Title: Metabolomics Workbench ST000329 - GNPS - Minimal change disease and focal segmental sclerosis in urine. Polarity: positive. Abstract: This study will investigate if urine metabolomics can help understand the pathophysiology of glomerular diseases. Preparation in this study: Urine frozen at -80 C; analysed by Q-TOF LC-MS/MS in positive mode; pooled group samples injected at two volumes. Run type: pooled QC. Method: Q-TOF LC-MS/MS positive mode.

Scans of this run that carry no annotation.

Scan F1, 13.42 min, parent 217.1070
205.0896 36
202.8775 26
196.1957 30
176.1209 100
172.7999 22
155.1597 27
139.9192 22
97.8749 22
71.8781 22
67.9354 24
67.0341 24

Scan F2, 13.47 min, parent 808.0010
807.9997 100
766.8665 9
757.0357 9
678.5474 10
647.6794 12
626.8132 10
615.8598 10
615.0601 9
605.2432 14
553.1389 9
537.4327 12
512.3373 10
498.8660 11
411.7337 11
395.3488 10
383.8966 9
374.7126 10
354.9973 9
347.0859 11
333.3770 11
329.0282 25
312.2465 9
272.2881 11
259.8269 23
227.9529 9
206.0387 16
149.1587 10
98.9851 11

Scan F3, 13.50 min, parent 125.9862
75.9167 5
68.0589 6
60.0607 28
58.9852 4
43.0533 7
43.0288 9
41.0346 8
40.9725 100

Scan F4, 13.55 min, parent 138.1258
119.0519 100
76.9365 25
57.0647 56
41.9634 28

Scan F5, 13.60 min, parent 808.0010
755.5823 35
638.7195 60
611.9316 52
584.0784 34
539.6049 47
528.4941 34
498.7377 39
402.1507 34
381.6831 64
339.8056 35
322.6594 100
309.2858 40
289.1186 43
285.3025 34
283.9942 34
269.0653 40
265.1683 34
198.0342 39
157.0037 43
153.8385 43

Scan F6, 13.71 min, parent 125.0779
110.8418 34
83.0542 40
82.0900 61
82.0639 100

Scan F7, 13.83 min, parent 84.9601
74.2543 11
62.3633 8
61.6577 34
57.5996 10
49.2504 11
44.0501 18
41.0030 21
40.9696 100

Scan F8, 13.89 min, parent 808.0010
807.9897 100
803.7736 7
735.2724 11
692.8357 13
649.6755 8
541.3268 9
468.0017 7
446.1469 13
375.2782 7
372.7686 8
361.9244 8
332.1086 7
318.3938 8
309.9455 7
302.8549 9
270.0552 17
268.0283 8
255.7871 7
223.1131 8
204.2498 7
172.9807 7
159.8232 7
139.8847 7
135.9184 7
101.8877 8
57.9483 7

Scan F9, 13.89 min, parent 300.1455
300.1466 100
281.9936 12
280.0387 6
277.7012 8
224.8152 7
190.0486 8
189.9909 6
189.9206 52
179.1467 7
171.9209 7
133.1733 8
126.0885 9
107.0884 21

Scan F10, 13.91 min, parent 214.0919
211.7552 8
197.0972 9
196.1465 8
195.2147 9
168.0446 28
145.0750 11
108.9765 9
108.0841 19
106.0617 100
77.1025 8
64.0668 8

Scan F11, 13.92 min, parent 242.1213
242.1233 17
237.8125 9
228.7597 13
204.9235 17
198.0907 29
122.9480 9
106.0673 100
71.0773 24
49.9711 8
44.0508 20
